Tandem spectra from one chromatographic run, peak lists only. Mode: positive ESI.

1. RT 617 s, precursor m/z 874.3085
573.484|12
574.488|28
575.499|56
576.503|100
577.508|40
578.519|18
579.521|6
599.500|29
600.504|73
601.509|33
602.519|19
603.522|7
856.741|26
857.743|21

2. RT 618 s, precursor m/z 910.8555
339.288|21
563.501|10
577.514|30
587.500|11
589.515|100
601.515|11
611.500|32
612.604|16
613.514|16
623.498|11
625.515|45
637.515|19
892.840|87
893.752|50

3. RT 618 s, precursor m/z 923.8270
311.236|9
575.499|14
576.502|22
577.514|77
578.517|100
601.515|11
602.518|20
604.533|12
623.499|20
624.503|40
626.517|11
649.514|21
650.518|45
906.754|45

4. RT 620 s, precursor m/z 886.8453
251.237|8
337.274|12
339.289|13
587.500|80
589.515|90
591.530|4
599.501|27
601.515|100
603.531|6
851.742|5
869.753|32

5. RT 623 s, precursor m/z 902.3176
578.516|6
579.521|9
580.521|8
596.858|4
597.857|63
598.867|5
601.504|6
602.518|6
603.527|4
604.529|3
613.885|29
627.517|4
884.769|6
902.315|100

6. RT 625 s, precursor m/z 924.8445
203.179|6
269.226|7
287.237|9
313.254|6
339.289|13
575.501|6
577.516|26
601.515|16
603.531|100
623.501|9
625.515|66
627.530|16
651.531|28
907.768|46

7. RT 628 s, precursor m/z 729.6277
59.064|40
184.071|16
729.629|100

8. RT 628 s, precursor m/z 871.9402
551.493|33
572.569|100
573.480|44
574.481|39
574.588|31
575.486|21
576.508|24
598.485|32
598.584|18
599.496|40
813.625|33
854.717|28
854.800|18
854.839|34

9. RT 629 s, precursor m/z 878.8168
575.499|11
576.503|22
577.509|67
578.512|100
579.518|92
580.525|67
581.529|40
601.515|9
602.519|16
603.523|60
604.527|83
605.530|57
606.542|7
861.767|23

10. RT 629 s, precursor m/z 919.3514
612.881|8
613.888|75
614.891|100
615.897|12
919.347|95

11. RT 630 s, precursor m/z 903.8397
59.063|10
578.518|7
579.523|7
600.504|6
601.511|24
602.518|59
603.524|96
604.529|100
605.538|61
606.542|49
629.537|10
630.541|10
868.766|5
886.779|41

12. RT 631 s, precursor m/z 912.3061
591.530|5
606.845|2
607.851|23
608.857|26
609.863|24
610.868|17
611.876|12
612.884|7
613.519|2
613.890|3
625.516|1
894.856|6
895.774|2
912.312|100

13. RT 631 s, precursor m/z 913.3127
264.268|2
591.531|4
592.537|2
607.851|3
608.857|26
609.863|30
610.870|26
611.875|17
612.882|10
613.889|4
614.616|2
894.858|9
895.860|3
913.317|100

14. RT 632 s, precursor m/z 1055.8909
421.199|6
477.263|8
533.324|9
757.608|19
785.603|100
1055.893|74

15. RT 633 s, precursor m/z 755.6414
59.063|25
482.458|2
485.359|3
486.365|8
496.430|1
738.495|2
738.633|11
755.640|100

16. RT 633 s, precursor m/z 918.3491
612.882|16
613.887|100
614.893|16
918.344|96

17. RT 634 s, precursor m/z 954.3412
603.527|23
604.532|51
606.543|14
607.551|25
608.553|16
613.887|49
653.543|41
654.550|90
655.556|30
680.572|25
760.580|26
936.801|56
937.809|20
954.341|100

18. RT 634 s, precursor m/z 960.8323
441.370|4
645.520|17
673.515|20
737.639|96
943.802|39
960.831|100

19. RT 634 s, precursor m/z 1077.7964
116.968|5
195.036|90
883.763|8
1077.797|100

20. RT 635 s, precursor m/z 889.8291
339.289|9
575.500|5
576.504|9
589.516|54
590.520|100
591.530|30
592.534|61
601.515|31
602.520|62
603.531|25
604.534|54
615.529|6
616.534|14
872.774|19

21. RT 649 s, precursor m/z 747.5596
147.115|2
161.132|1
184.074|2
243.211|1
259.240|1
319.193|21
337.201|2
369.351|25
379.215|8
747.557|100

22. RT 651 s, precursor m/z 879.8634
552.505|5
577.515|62
578.518|91
579.530|60
580.533|89
605.546|63
606.549|100
862.785|5

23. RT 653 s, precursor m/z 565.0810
195.036|23
310.996|5
329.006|11
371.054|100
565.083|10

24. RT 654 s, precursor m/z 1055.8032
116.969|4
195.036|71
477.264|4
757.614|11
785.600|37
1055.807|100

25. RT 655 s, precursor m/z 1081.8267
195.036|93
1081.826|100

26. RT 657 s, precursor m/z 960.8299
415.356|6
441.370|4
645.518|14
673.515|17
737.639|100
943.802|56
960.828|48

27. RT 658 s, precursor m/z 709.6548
59.063|38
369.352|13
709.653|100

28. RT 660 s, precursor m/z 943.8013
175.076|2
235.098|3
415.356|2
441.373|2
487.376|3
543.440|3
645.519|13
673.511|16
737.638|45
943.807|100

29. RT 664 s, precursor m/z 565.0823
195.036|21
310.995|4
329.007|12
371.053|100
565.079|8

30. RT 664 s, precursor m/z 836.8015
535.504|5
537.519|72
551.498|9
563.539|100
565.547|5
577.519|18
819.781|15
836.798|59

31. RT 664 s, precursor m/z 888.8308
565.556|3
575.497|3
587.540|6
589.552|70
591.563|51
601.519|8
603.532|8
615.567|19
617.584|5
871.811|18
888.823|100

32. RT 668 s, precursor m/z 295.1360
116.968|48
134.979|6
195.036|88
237.083|100

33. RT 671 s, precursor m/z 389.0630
116.968|28
134.978|5
195.036|100
371.054|20
389.064|7

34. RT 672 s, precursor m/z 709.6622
59.062|34
195.041|2
369.355|1
410.380|1
709.655|100

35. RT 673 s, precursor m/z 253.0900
59.063|44
116.969|69
134.980|6
195.037|100
253.090|11

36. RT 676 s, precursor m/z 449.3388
59.063|97
195.037|27
196.038|6
197.042|4
259.085|6
449.336|100

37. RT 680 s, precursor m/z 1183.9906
429.371|85
430.376|6
445.366|31
1183.986|100

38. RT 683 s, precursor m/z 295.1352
116.968|49
134.978|5
195.036|94
237.084|100

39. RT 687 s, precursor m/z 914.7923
165.091|14
429.370|10
486.425|25
914.788|100

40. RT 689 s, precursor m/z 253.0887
59.063|45
116.969|68
134.979|6
195.036|100
253.090|11

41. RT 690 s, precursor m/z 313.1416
59.063|8
91.056|78
105.031|10
149.023|100
187.034|9
205.087|25
226.992|13
252.997|5
269.036|13
296.191|13
313.142|27

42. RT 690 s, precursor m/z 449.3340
59.063|94
116.974|4
195.035|17
238.996|9
254.983|11
255.087|7
306.936|4
368.344|7
449.333|100

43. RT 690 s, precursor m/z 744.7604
184.072|31
279.224|4
447.491|42
464.505|12
503.481|9
543.587|9
603.528|15
709.508|4
727.417|5
727.730|91
744.759|100

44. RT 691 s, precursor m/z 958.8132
671.499|19
885.713|4
941.787|100

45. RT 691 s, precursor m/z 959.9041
660.615|4
671.498|5
672.500|13
942.792|90
959.900|100

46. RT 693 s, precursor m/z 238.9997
59.051|4
77.041|4
88.938|3
105.035|17
116.968|35
117.972|9
118.976|2
152.891|3
163.076|32
180.979|7
195.036|4
196.040|12
197.042|24
238.999|100

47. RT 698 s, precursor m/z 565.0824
195.035|23
311.000|4
329.006|12
371.053|100
565.080|10

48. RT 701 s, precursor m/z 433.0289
186.995|6
195.036|12
217.018|13
237.084|6
239.000|100
239.089|12
268.998|8
372.943|4
433.027|42

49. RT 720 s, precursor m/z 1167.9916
369.350|3
429.371|31
430.374|3
445.366|28
503.420|4
868.841|1
1091.932|1
1149.977|2
1151.092|1
1167.989|100

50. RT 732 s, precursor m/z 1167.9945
429.371|100
445.366|36
503.418|5
1167.991|73

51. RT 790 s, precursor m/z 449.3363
59.063|86
195.037|9
255.096|5
449.336|100

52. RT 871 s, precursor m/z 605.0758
217.017|100
411.045|92
605.073|11

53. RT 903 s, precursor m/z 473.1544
116.968|15
195.036|84
237.083|100
279.093|10
473.159|19

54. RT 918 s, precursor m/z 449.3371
59.063|85
195.035|10
197.039|4
239.001|7
255.090|5
278.997|4
344.946|4
361.031|5
388.939|5
388.982|4
389.224|5
405.025|4
406.945|4
449.337|100

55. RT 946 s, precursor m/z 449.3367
59.063|92
195.035|7
239.000|5
255.107|4
449.337|100

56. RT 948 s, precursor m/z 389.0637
116.968|27
134.979|4
195.036|100
371.054|20
389.065|7

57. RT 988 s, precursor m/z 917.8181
59.063|6
822.472|3
832.570|4
835.653|1
917.821|100

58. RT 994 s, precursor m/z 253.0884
59.063|44
116.969|70
134.979|6
195.036|100
253.089|12

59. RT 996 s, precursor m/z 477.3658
59.063|58
105.030|7
195.036|18
217.022|7
226.988|11
263.020|7
269.035|12
345.084|9
356.967|10
372.946|7
416.957|20
417.050|28
460.277|20
477.368|100

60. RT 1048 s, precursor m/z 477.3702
59.063|52
195.038|16
217.019|13
223.024|10
226.989|10
269.001|5
269.035|10
313.032|8
314.975|6
372.937|8
416.986|17
417.052|19
460.276|18
477.370|100

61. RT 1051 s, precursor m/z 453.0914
217.018|31
259.065|100
453.092|32

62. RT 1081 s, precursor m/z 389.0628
116.968|27
195.036|100
371.054|20
389.065|6

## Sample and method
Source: Homo sapiens
Clinical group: healthy control
Material: fasted plasma
Method: positive mode QTOF
Study: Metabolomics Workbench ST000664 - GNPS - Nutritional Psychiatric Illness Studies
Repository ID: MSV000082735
